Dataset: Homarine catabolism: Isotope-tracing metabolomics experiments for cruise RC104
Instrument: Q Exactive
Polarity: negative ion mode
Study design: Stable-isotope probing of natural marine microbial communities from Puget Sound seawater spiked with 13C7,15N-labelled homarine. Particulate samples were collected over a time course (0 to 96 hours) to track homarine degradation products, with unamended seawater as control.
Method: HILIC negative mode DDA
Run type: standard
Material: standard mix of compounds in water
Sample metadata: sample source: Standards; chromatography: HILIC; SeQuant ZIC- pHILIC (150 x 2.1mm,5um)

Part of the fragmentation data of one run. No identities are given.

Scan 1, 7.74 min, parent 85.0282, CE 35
55.0178, 13
57.0334, 30
76.0148, 2
85.0283, 100

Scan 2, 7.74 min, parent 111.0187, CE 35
62.0878, 1
67.0290, 1
68.0129, 1
71.1050, 1
80.9086, 1
102.1396, 1
111.0188, 100

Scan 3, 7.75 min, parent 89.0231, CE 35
59.0127, 100
89.0232, 52

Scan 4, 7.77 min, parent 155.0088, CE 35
92.0494, 5
111.0188, 100

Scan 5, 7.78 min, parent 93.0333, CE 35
65.0133, 2
65.0384, 1
65.9973, 2
66.0337, 1
73.0103, 4
73.9669, 1
74.9896, 2
93.0334, 100

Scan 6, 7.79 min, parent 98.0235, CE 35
58.9477, 3
62.9425, 3
70.0285, 5
87.8677, 4
91.1237, 3
94.9690, 3
95.9789, 4
98.0235, 100

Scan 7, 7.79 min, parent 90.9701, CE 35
50.0024, 18
59.0126, 3
59.9661, 6
64.0181, 3
70.9718, 1
74.9896, 42
75.9610, 5
85.0016, 1
90.9702, 100

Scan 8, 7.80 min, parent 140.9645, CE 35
63.9613, 10
74.9926, 100
93.0334, 2
97.0647, 2
115.0240, 2

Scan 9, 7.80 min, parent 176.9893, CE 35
65.0134, 9
65.9951, 4
65.9973, 5
76.0254, 4
78.9177, 26
132.9995, 100
136.9981, 28
148.9751, 4
151.0117, 9
176.9899, 94

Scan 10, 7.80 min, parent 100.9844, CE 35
55.0177, 4
57.0334, 100
73.0283, 11
83.0126, 9

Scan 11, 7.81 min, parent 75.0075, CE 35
59.9661, 100

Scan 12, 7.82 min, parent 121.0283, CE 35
56.0661, 9
65.9974, 30
93.0334, 61
94.9920, 21
121.0285, 100

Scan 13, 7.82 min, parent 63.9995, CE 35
61.0138, 3
63.9995, 100

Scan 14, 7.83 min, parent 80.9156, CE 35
64.0181, 1
65.0133, 3
80.9156, 100

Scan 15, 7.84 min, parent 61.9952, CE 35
61.9872, 100
61.9952, 29

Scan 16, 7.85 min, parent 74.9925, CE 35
59.9661, 1
74.9926, 100

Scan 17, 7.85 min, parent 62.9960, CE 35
62.9961, 100

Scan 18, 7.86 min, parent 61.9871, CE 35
61.9872, 100
61.9952, 28

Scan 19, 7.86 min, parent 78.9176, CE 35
78.9177, 100
78.9657, 1

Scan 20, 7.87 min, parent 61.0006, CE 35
60.9919, 100

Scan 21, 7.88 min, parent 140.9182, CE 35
63.9612, 8
74.9926, 100
78.9176, 4
97.0646, 3
115.0239, 3

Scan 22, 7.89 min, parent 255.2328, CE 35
80.9156, 2
255.2329, 100

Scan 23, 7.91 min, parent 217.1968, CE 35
101.0233, 53
132.9996, 100
134.9807, 73
176.9899, 56
185.9822, 43

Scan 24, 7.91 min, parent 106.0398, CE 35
59.9953, 5
64.0181, 10
65.0133, 14
79.0289, 1
106.0399, 100

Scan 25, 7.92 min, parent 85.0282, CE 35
55.0177, 14
56.9806, 3
57.0334, 26
71.0126, 5
85.0283, 100

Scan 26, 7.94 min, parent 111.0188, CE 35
58.0284, 2
58.9535, 1
67.0288, 3
72.9070, 1
111.0188, 100

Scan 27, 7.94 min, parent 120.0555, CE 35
61.9872, 5
79.0290, 3
80.9156, 7
93.0333, 3
117.9871, 3
120.0557, 100

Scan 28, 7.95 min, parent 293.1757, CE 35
71.0127, 7
80.9157, 4
91.0948, 2
192.1151, 5
193.1591, 4
220.1466, 42
221.1544, 100
236.1052, 79
262.9244, 4
293.1781, 24

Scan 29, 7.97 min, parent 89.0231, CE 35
59.0127, 100
89.0232, 40

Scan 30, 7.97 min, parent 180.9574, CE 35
63.9518, 2
74.9926, 100
75.9936, 2
78.9177, 54
80.9157, 6
99.9247, 6
140.9647, 50
158.9753, 11
180.9577, 6

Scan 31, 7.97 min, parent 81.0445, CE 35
80.9156, 100
80.9640, 1
81.0446, 2

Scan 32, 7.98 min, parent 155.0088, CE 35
78.9721, 4
79.9800, 6
92.0494, 55
111.0189, 100

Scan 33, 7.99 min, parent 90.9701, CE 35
50.0024, 11
59.0126, 4
59.9661, 5
64.0180, 2
65.0133, 1
67.0944, 1
73.1046, 1
74.9896, 38
75.9610, 5
90.9702, 100

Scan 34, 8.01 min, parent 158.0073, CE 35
59.0126, 13
74.9925, 2
78.9177, 12
80.9680, 3
81.9758, 5
92.0494, 62
94.0561, 3
131.0354, 3
134.9809, 5
158.0075, 100

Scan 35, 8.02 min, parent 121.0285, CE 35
54.0549, 8
65.9974, 39
80.9156, 57
93.0307, 9
93.0334, 61
94.9919, 19
113.0194, 9
121.0284, 100

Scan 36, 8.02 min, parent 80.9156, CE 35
80.9156, 100
80.9640, 1
81.0446, 2

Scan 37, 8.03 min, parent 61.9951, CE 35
60.9920, 1
61.9872, 100
61.9952, 27

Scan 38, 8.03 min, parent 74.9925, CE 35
59.9661, 1
74.9926, 100

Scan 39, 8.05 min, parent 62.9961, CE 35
62.9962, 100

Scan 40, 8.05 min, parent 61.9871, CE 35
60.9920, 1
61.9872, 100
61.9952, 30

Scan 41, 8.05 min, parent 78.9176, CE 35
78.9177, 100

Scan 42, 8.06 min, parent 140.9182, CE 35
63.9612, 7
74.9926, 100
78.9178, 5
97.0647, 3
115.0241, 4

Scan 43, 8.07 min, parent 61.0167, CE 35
60.9919, 100

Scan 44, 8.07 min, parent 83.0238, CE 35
55.0177, 2
65.0133, 1
66.9792, 1
71.0126, 1
72.9326, 1
73.0315, 1
73.0516, 1
83.0239, 100

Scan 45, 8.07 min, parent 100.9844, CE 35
55.0178, 3
57.0334, 100
73.0284, 8
83.0127, 9

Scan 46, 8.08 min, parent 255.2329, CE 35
80.9156, 3
255.2329, 100

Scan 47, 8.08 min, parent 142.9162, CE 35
59.0773, 10
74.9926, 13
76.9902, 100
80.9156, 49
119.9552, 11

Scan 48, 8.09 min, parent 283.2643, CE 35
78.9176, 1
283.2643, 100

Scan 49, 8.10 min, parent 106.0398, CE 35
59.9953, 4
64.0181, 9
65.0133, 14
106.0399, 100

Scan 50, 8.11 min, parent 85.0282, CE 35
55.0177, 12
57.0333, 18
85.0283, 100

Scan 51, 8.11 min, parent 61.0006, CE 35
60.9919, 100

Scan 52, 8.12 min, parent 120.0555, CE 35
59.5958, 4
60.3456, 3
61.9872, 11
64.5043, 4
67.1847, 4
70.0328, 3
70.1694, 4
83.8364, 3
107.2702, 4
120.0557, 100

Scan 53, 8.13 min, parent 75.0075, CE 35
59.9661, 100

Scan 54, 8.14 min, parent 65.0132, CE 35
56.9229, 1
62.9116, 1
65.0133, 100

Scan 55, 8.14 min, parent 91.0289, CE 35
50.0024, 23
59.0126, 2
59.9661, 4
64.0180, 5
65.0134, 2
74.9896, 44
75.9609, 6
84.0728, 1
91.0290, 100

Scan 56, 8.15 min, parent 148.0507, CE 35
74.9926, 68
92.0494, 64
106.0397, 25
146.0965, 100
148.0506, 98

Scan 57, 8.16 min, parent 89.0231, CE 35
59.0127, 100
74.9925, 4
89.0232, 72

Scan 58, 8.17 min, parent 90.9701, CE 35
50.0025, 10
59.0126, 2
59.9661, 5
61.0242, 1
64.0181, 2
65.0134, 1
74.9896, 31
75.9611, 5
87.0921, 1
90.9702, 100

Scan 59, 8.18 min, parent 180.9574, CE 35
74.9926, 100
78.9177, 7
80.9156, 4
140.9646, 47
158.9753, 16
180.9576, 5

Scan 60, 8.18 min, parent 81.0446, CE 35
65.0133, 19
81.0446, 100

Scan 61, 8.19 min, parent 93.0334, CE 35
65.0134, 6
66.0337, 37
73.0104, 5
74.9896, 3
93.0335, 100

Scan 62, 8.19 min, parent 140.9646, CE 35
63.9612, 5
74.9926, 100
97.0646, 3
140.9645, 2

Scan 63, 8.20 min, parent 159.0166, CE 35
65.0133, 8
74.9926, 37
78.9177, 54
91.0290, 30
93.0446, 100
97.0647, 9
106.0399, 9
115.0754, 17
132.0558, 13
159.0170, 15

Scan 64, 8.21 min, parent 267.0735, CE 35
92.0242, 2
135.0303, 100
267.0738, 53

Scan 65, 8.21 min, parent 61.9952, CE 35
61.9872, 100
61.9952, 26

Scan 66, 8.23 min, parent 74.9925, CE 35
59.9661, 1
74.9926, 100

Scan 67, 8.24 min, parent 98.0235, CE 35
61.9443, 4
81.9518, 5
95.9791, 7
98.0236, 100

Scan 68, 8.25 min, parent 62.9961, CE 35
60.9919, 1
62.9961, 100

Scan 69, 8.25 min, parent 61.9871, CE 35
61.9872, 100
61.9952, 27

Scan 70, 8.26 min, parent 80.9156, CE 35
64.0181, 1
65.0133, 2
80.9156, 100

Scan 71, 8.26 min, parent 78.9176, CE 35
78.9177, 100
78.9657, 2

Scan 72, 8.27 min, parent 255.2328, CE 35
80.9156, 1
255.2329, 100

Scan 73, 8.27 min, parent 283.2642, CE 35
256.9476, 1
283.2645, 100

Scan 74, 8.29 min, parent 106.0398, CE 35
59.9953, 5
64.0181, 11
65.0133, 14
79.0290, 1
106.0399, 100

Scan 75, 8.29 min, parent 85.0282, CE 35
55.0177, 10
57.0334, 20
85.0283, 100

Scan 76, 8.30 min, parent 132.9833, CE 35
65.0134, 3
67.0504, 1
74.9897, 3
74.9927, 8
91.0291, 4
92.0325, 1
93.0002, 15
94.9599, 1
106.0399, 3
132.9835, 100

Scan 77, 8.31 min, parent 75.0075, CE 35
59.9661, 100

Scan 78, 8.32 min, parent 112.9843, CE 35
68.9946, 100
112.9844, 5

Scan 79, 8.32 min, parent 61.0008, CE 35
60.9919, 100

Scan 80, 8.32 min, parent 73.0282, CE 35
62.9489, 1
68.9339, 1
73.0283, 100

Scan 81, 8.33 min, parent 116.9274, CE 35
55.9085, 1
59.0126, 1
71.0490, 1
73.0283, 46
90.0086, 3
99.0076, 3
99.9246, 17
116.9274, 100

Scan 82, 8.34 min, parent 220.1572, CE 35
72.9107, 62
72.9304, 57
72.9528, 43
107.1053, 40
114.9071, 41
119.0802, 44
205.1233, 100

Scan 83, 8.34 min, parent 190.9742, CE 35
53.0620, 2
90.9700, 2
99.0433, 2
111.0713, 2
132.9832, 2
134.9805, 2
150.9586, 4
164.9385, 4
168.9480, 2
190.9743, 100

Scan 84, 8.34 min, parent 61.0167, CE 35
60.9919, 100

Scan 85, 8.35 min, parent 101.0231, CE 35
55.0178, 3
57.0334, 58
77.0437, 2
83.0127, 6
101.0233, 100

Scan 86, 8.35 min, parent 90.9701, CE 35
50.0024, 8
59.9337, 1
59.9661, 4
64.0179, 1
69.9383, 1
69.9607, 1
73.0736, 1
74.9896, 24
75.9611, 4
90.9702, 100

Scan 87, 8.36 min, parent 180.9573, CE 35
74.9926, 100
80.9156, 3
140.9646, 49
158.9754, 14
180.9573, 4

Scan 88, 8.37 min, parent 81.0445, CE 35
64.0181, 5
65.0133, 18
81.0446, 100

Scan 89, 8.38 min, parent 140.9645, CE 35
63.9613, 5
74.9926, 100
115.0240, 3
140.9647, 2

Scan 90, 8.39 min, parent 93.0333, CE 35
65.0133, 3
65.0385, 2
65.9974, 1
66.0337, 9
67.0506, 1
73.0082, 1
73.0104, 4
74.9896, 2
76.9864, 1
93.0334, 100

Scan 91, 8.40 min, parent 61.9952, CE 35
61.9872, 100
61.9952, 29

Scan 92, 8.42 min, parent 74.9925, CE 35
59.9661, 1
74.9926, 100

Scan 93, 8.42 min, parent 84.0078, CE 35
57.0118, 72
57.0334, 91
61.0401, 74
67.0218, 97
72.0178, 73
73.0112, 100

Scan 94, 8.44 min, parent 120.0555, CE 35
61.9872, 17
77.8936, 4
79.0289, 4
86.9044, 3
105.0456, 3
116.9995, 3
120.0557, 100

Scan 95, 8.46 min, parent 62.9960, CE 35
60.9919, 1
62.9962, 100

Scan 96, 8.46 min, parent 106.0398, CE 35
59.9953, 5
64.0181, 10
65.0133, 14
79.0290, 1
106.0399, 100

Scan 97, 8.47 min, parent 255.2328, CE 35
217.6480, 1
255.2329, 100

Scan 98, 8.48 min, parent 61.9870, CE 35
61.9872, 100
61.9952, 26

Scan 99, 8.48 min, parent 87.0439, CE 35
61.9886, 2
69.0154, 2
76.8815, 3
87.0440, 100

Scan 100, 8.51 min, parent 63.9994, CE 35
58.9572, 2
63.9995, 100
